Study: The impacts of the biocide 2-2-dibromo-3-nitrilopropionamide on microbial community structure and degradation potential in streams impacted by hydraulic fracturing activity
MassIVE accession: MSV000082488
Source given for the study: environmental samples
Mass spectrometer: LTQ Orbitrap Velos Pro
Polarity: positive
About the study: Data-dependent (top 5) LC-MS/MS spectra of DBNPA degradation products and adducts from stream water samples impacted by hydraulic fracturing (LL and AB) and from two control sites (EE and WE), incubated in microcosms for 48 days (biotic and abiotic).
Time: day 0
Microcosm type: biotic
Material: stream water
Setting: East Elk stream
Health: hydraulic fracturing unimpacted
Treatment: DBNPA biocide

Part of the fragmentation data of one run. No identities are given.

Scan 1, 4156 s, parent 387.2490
<331.1305, 60>
<337.2122, 341>
<355.2229, 316>
<369.2382, 1000>

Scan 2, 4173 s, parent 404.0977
<333.2791, 47>
<338.2153, 74>
<339.2184, 156>
<340.2200, 141>
<359.0593, 141>
<369.2404, 60>
<370.2419, 192>
<371.2442, 730>
<372.2470, 1000>
<373.0905, 117>
<386.0853, 469>
<386.2629, 60>
<388.1141, 146>
<389.1175, 65>

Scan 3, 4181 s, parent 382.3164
<103.0753, 495>
<139.9059, 42>
<175.1326, 143>
<183.8163, 44>
<186.8741, 46>
<240.1260, 40>
<273.9978, 73>
<275.0054, 88>
<289.9387, 45>
<337.2240, 177>
<350.0659, 1000>
<354.0248, 112>
<355.0718, 121>
<361.1781, 41>
<363.8427, 45>
<364.0815, 765>
<382.3152, 44>

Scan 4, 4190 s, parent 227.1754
<100.1120, 46>
<101.1153, 48>
<172.1124, 101>
<173.1200, 201>
<210.1682, 1000>

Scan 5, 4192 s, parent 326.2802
<100.1121, 61>
<182.1543, 65>
<182.1904, 51>
<199.2169, 79>
<209.1649, 945>
<210.1489, 974>
<227.1754, 460>
<308.2696, 1000>
<309.2530, 53>
<309.2727, 76>

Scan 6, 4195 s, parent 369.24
<210.1490, 76>
<228.1594, 42>
<242.1751, 45>
<337.2122, 798>
<350.0660, 145>
<351.0693, 1000>

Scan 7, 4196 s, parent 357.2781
<91.1199, 170>
<91.9070, 161>
<149.0706, 263>
<158.0862, 168>
<160.1149, 178>
<182.8114, 180>
<236.1078, 194>
<265.8636, 336>
<286.0887, 174>
<289.7580, 177>
<297.9447, 153>
<298.2743, 1000>
<313.1434, 381>
<323.0394, 417>
<330.1231, 289>
<331.1086, 239>
<340.0808, 199>
<340.2226, 243>
<340.2577, 280>
<341.0476, 168>
<341.0912, 309>
<343.0826, 280>

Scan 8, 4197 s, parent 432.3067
<267.1227, 175>
<387.0903, 173>
<387.1738, 198>
<387.1946, 1000>
<414.0800, 299>

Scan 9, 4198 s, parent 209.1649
<83.0855, 48>
<96.0807, 59>
<100.1121, 918>
<110.0600, 110>
<127.0867, 618>
<139.0866, 1000>
<192.1384, 59>

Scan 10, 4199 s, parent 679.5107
<209.1664, 56>
<326.2825, 69>
<336.2305, 119>
<435.3362, 219>
<436.3201, 70>
<452.3628, 135>
<453.3464, 53>
<562.3998, 85>
<643.4953, 84>
<661.5058, 1000>
<662.5092, 322>
<679.5158, 242>

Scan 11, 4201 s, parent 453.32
<209.1650, 136>
<210.1490, 40>
<226.1915, 68>
<336.2282, 145>
<435.3331, 1000>

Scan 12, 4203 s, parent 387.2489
<338.2156, 182>
<355.2228, 49>
<356.2262, 255>
<369.2383, 124>
<370.2418, 1000>

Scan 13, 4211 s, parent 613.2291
<201.1033, 362>
<337.2142, 222>
<368.0790, 282>
<369.2402, 154>
<386.8398, 52>
<413.0793, 120>
<453.3410, 124>
<505.1058, 428>
<520.1155, 49>
<532.3873, 81>
<533.1161, 60>
<534.1216, 108>
<563.3837, 96>
<568.1105, 82>
<568.1765, 304>
<581.3957, 180>
<585.1431, 60>
<590.3615, 54>
<594.4402, 90>
<595.0286, 55>
<595.1680, 200>
<595.4097, 1000>

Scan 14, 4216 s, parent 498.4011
<145.0890, 58>
<159.0920, 184>
<259.9864, 58>
<269.1251, 61>
<273.2979, 64>
<284.7243, 59>
<302.8424, 63>
<304.0180, 87>
<306.3677, 68>
<322.0327, 66>
<323.0201, 115>
<374.9920, 62>
<432.5158, 60>
<440.7775, 62>
<454.1699, 414>
<454.3471, 481>
<455.0315, 93>
<455.0856, 74>
<480.9843, 497>
<481.1031, 1000>
<481.3395, 124>
<482.1063, 302>

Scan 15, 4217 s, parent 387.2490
<337.2121, 413>
<355.2228, 315>
<369.2382, 1000>

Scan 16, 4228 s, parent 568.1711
<201.1028, 191>
<209.1649, 172>
<226.1910, 71>
<273.7593, 83>
<296.2559, 63>
<324.1499, 64>
<343.3069, 1000>
<350.0655, 260>
<351.0693, 253>
<368.0765, 500>
<369.0798, 456>
<425.9591, 62>
<435.3337, 369>
<453.3441, 875>
<476.1170, 71>
<506.1066, 293>
<524.1163, 435>
<536.4697, 65>
<550.4331, 182>
<551.1646, 552>
<551.4640, 413>
<556.3127, 64>

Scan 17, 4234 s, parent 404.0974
<125.0403, 43>
<173.0033, 44>
<192.7980, 42>
<203.9414, 44>
<228.1654, 41>
<260.3055, 41>
<275.2860, 43>
<295.1614, 41>
<304.2912, 52>
<338.2159, 121>
<339.2184, 166>
<340.2210, 138>
<358.0534, 59>
<359.0591, 245>
<369.2390, 67>
<370.2421, 205>
<371.2447, 889>
<372.2471, 1000>
<373.0923, 80>
<386.0848, 612>
<388.1155, 146>
<389.1188, 90>

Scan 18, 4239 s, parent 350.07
<303.0401, 53>
<304.0242, 126>
<321.0508, 156>
<322.0346, 1000>
<340.2594, 41>

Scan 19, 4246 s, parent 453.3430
<209.1663, 239>
<210.1503, 82>
<226.1929, 126>
<336.2304, 232>
<417.3256, 56>
<435.3361, 1000>
<436.3393, 303>
<453.3466, 346>

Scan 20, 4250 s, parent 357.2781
<97.9540, 53>
<103.0224, 66>
<130.0624, 50>
<176.1482, 51>
<207.0233, 55>
<207.2387, 69>
<208.8193, 56>
<213.7907, 76>
<227.8108, 57>
<232.7934, 63>
<265.1541, 53>
<299.9809, 59>
<321.0519, 84>
<322.0347, 1000>
<323.0363, 184>
<326.9317, 66>
<330.1245, 92>
<332.1250, 53>
<339.0616, 230>
<339.2189, 179>
<340.0456, 214>
<347.7680, 103>

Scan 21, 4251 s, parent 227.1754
<100.1122, 44>
<172.1123, 50>
<173.1199, 137>
<210.1683, 1000>

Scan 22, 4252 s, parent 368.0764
<337.2122, 111>
<350.0661, 724>
<351.0693, 1000>

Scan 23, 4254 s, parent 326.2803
<100.1120, 91>
<182.1541, 112>
<182.1905, 44>
<192.1381, 49>
<199.2170, 78>
<209.1649, 944>
<210.1489, 918>
<227.1755, 446>
<308.2697, 1000>
<309.2539, 53>
<309.2732, 65>

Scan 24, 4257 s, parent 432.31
<267.1228, 159>
<320.9193, 46>
<387.0905, 316>
<387.1741, 228>
<387.1947, 1000>
<414.0800, 585>

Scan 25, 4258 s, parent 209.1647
<83.0854, 41>
<96.0808, 57>
<100.1121, 979>
<110.0600, 106>
<127.0867, 649>
<139.0866, 1000>
<192.1384, 74>

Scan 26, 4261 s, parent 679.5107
<209.1663, 56>
<326.2823, 68>
<336.2303, 118>
<435.3359, 213>
<436.3198, 62>
<452.3626, 132>
<453.3462, 49>
<552.4518, 40>
<562.3997, 77>
<643.4949, 83>
<661.5054, 1000>
<662.5089, 281>
<679.5155, 132>

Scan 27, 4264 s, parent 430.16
<216.1223, 46>
<368.0765, 111>
<384.0494, 56>
<385.1032, 1000>
<385.2431, 208>
<402.0608, 291>
<403.0644, 58>
<412.0110, 83>
<412.0456, 209>
<413.0772, 336>

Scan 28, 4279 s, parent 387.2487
<337.2122, 324>
<355.2229, 307>
<369.2382, 1000>

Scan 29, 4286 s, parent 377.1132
<321.0507, 139>
<331.0713, 192>
<349.0817, 1000>

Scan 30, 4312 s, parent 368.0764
<337.2121, 124>
<350.0661, 724>
<351.0693, 1000>

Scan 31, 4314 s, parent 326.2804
<100.1121, 65>
<182.1539, 73>
<182.1906, 52>
<199.2168, 53>
<209.1649, 1000>
<210.1489, 968>
<227.1755, 429>
<308.2696, 942>
<309.2724, 57>

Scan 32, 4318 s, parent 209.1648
<83.0855, 47>
<96.0807, 55>
<100.1121, 958>
<110.0601, 112>
<127.0867, 655>
<139.0867, 1000>
<192.1385, 59>

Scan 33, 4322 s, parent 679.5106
<209.1662, 50>
<326.2823, 61>
<336.2302, 113>
<435.3358, 204>
<436.3196, 62>
<452.3625, 130>
<453.3461, 47>
<552.4517, 41>
<562.3995, 80>
<643.4948, 79>
<661.5053, 1000>
<662.5088, 250>
<679.5154, 92>

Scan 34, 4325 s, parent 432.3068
<267.1225, 65>
<320.9192, 77>
<322.9164, 52>
<386.0869, 47>
<387.0906, 409>
<387.1742, 149>
<387.1948, 538>
<414.0802, 1000>

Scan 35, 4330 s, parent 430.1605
<208.9528, 48>
<216.1231, 49>
<318.9221, 53>
<320.9199, 112>
<322.0338, 52>
<342.0175, 43>
<368.0764, 96>
<384.0503, 59>
<384.7660, 56>
<385.1029, 1000>
<385.2071, 50>
<385.2428, 161>
<395.0673, 47>
<402.0612, 245>
<412.0111, 98>
<412.0459, 278>
<413.0764, 322>

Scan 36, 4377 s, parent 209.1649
<83.0855, 64>
<96.0808, 60>
<100.1121, 982>
<110.0600, 111>
<127.0867, 680>
<139.0867, 1000>
<192.1384, 75>

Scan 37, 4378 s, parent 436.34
<209.1650, 259>
<210.1490, 176>
<210.1682, 69>
<211.1522, 43>
<226.1914, 500>
<227.1949, 105>
<228.1594, 41>
<326.2804, 48>
<335.2444, 54>
<336.2281, 1000>
<337.2317, 398>
<417.3224, 381>
<418.3259, 213>

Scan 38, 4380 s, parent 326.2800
<100.1120, 54>
<182.1537, 67>
<199.2174, 66>
<209.1649, 855>
<210.1488, 733>
<227.1755, 334>
<233.0366, 51>
<308.2697, 1000>
<309.2546, 44>
<309.2731, 57>

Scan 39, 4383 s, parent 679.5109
<209.1661, 45>
<326.2820, 53>
<336.2299, 95>
<435.3355, 204>
<436.3192, 50>
<452.3621, 104>
<562.3992, 70>
<643.4942, 73>
<661.5047, 1000>
<662.5087, 100>

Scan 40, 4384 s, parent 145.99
<99.9843, 48>
<117.9586, 70>
<117.9949, 605>
<118.0187, 168>
<120.0234, 46>
<128.1182, 106>
<129.0236, 141>
<129.1023, 1000>
<136.0054, 51>

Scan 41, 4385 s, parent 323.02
<251.0340, 78>
<295.0237, 115>
<304.0241, 1000>
<305.0276, 316>
<323.0186, 109>

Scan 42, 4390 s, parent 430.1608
<208.9534, 45>
<318.9223, 178>
<320.9191, 273>
<342.0182, 129>
<368.0760, 134>
<384.0514, 47>
<385.1030, 1000>
<385.2424, 157>
<395.0676, 41>
<402.0604, 177>
<403.0652, 47>
<412.0113, 78>
<412.0459, 150>
<413.0764, 554>

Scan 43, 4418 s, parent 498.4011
<140.0648, 59>
<166.8403, 62>
<186.0186, 60>
<213.9597, 52>
<218.0517, 61>
<228.1369, 63>
<279.2133, 56>
<290.3192, 56>
<321.1514, 68>
<453.3445, 1000>
<460.7122, 62>
<480.1318, 175>
<480.9894, 83>
<481.1060, 163>
<490.5401, 66>
<492.7027, 81>

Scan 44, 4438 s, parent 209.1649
<83.0855, 45>
<96.0808, 60>
<100.1121, 875>
<110.0601, 91>
<127.0867, 660>
<139.0867, 1000>
<192.1383, 62>

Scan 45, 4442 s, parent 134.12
<52.9377, 48>
<72.0807, 287>
<73.0313, 48>
<83.0334, 48>
<116.1070, 1000>
<118.0918, 61>
<120.0235, 100>

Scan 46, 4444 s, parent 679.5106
<336.2297, 79>
<435.3353, 181>
<436.3192, 41>
<452.3618, 75>
<453.3458, 40>
<562.3991, 54>
<643.4937, 60>
<661.5042, 1000>

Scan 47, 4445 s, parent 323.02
<251.0339, 132>
<295.0237, 163>
<304.0241, 1000>
<305.0276, 293>
<323.0186, 146>

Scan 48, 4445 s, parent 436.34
<209.1650, 247>
<210.1490, 171>
<210.1683, 75>
<211.1523, 45>
<226.1915, 507>
<227.1949, 137>
<228.1595, 45>
<326.2805, 46>
<335.2444, 56>
<336.2281, 1000>
<337.2317, 470>
<417.3224, 335>
<418.3258, 232>

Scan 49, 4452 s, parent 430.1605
<117.9949, 46>
<120.0236, 105>
<208.9534, 117>
<216.1239, 46>
<318.9228, 209>
<319.9259, 61>
<320.9189, 386>
<341.0178, 43>
<342.0177, 197>
<360.0268, 61>
<368.0768, 143>
<384.7648, 45>
<385.1031, 1000>
<385.2426, 129>
<395.0664, 53>
<402.0610, 132>
<412.0112, 62>
<412.0458, 158>
<413.0767, 491>

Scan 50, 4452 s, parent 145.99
<99.9843, 60>
<117.9585, 51>
<117.9949, 790>
<118.0188, 140>
<120.0236, 117>
<128.1183, 140>
<129.0236, 114>
<129.1023, 1000>
<136.0056, 51>

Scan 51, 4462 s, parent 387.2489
<337.2122, 228>
<355.2229, 291>
<369.0798, 55>
<369.2383, 1000>

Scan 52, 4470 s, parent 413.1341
<368.0767, 1000>
<395.0664, 378>
<395.1244, 99>
<396.0697, 71>

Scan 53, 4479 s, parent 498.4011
<151.8327, 61>
<176.2249, 68>
<183.8349, 61>
<187.8125, 54>
<187.8183, 52>
<242.8679, 59>
<275.6978, 87>
<303.0434, 62>
<323.0212, 65>
<336.2149, 67>
<362.1902, 67>
<400.8486, 68>
<453.3454, 1000>
<480.9874, 152>
<481.1043, 269>

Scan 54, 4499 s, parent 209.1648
<83.0855, 49>
<96.0807, 53>
<100.1121, 1000>
<110.0601, 111>
<127.0867, 623>
<139.0867, 999>
<192.1383, 76>

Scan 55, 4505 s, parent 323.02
<251.0339, 143>
<295.0237, 179>
<304.0241, 1000>
<305.0275, 325>
<323.0187, 157>

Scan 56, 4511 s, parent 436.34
<209.1650, 252>
<210.1490, 196>
<210.1683, 85>
<211.1523, 61>
<226.1915, 510>
<227.1948, 177>
<228.1594, 40>
<326.2802, 46>
<335.2443, 54>
<336.2282, 1000>
<337.2316, 584>
<417.3224, 343>
<418.3259, 284>

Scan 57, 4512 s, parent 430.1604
<117.9950, 52>
<120.0240, 43>
<208.9539, 82>
<210.9507, 46>
<318.9228, 166>
<319.9274, 44>
<320.9193, 412>
<342.0163, 74>
<368.0772, 124>
<385.1033, 1000>
<385.2429, 163>
<402.0621, 86>
<412.0442, 61>
<413.0770, 442>

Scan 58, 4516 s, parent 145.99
<99.9845, 47>
<117.9589, 55>
<117.9950, 773>
<118.0187, 133>
<120.0235, 61>
<128.1182, 100>
<129.0237, 119>
<129.1023, 1000>

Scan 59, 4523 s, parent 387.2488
<337.2122, 234>
<355.2229, 281>
<369.0798, 63>
<369.2383, 1000>

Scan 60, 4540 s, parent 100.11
<52.9914, 41>
<64.9163, 47>
<72.0681, 1000>
<87.8886, 47>
<97.0057, 52>

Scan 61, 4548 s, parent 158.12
<96.9609, 77>
<106.9920, 213>
<113.0598, 98>
<114.0914, 337>
<116.9763, 193>
<120.0237, 104>
<140.1070, 1000>

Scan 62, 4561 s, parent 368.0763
<337.2122, 173>
<350.0660, 357>
<351.0693, 1000>

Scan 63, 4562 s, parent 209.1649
<96.0807, 44>
<100.1121, 926>
<110.0600, 89>
<127.0867, 597>
<139.0866, 1000>
<192.1383, 81>
<209.1647, 46>
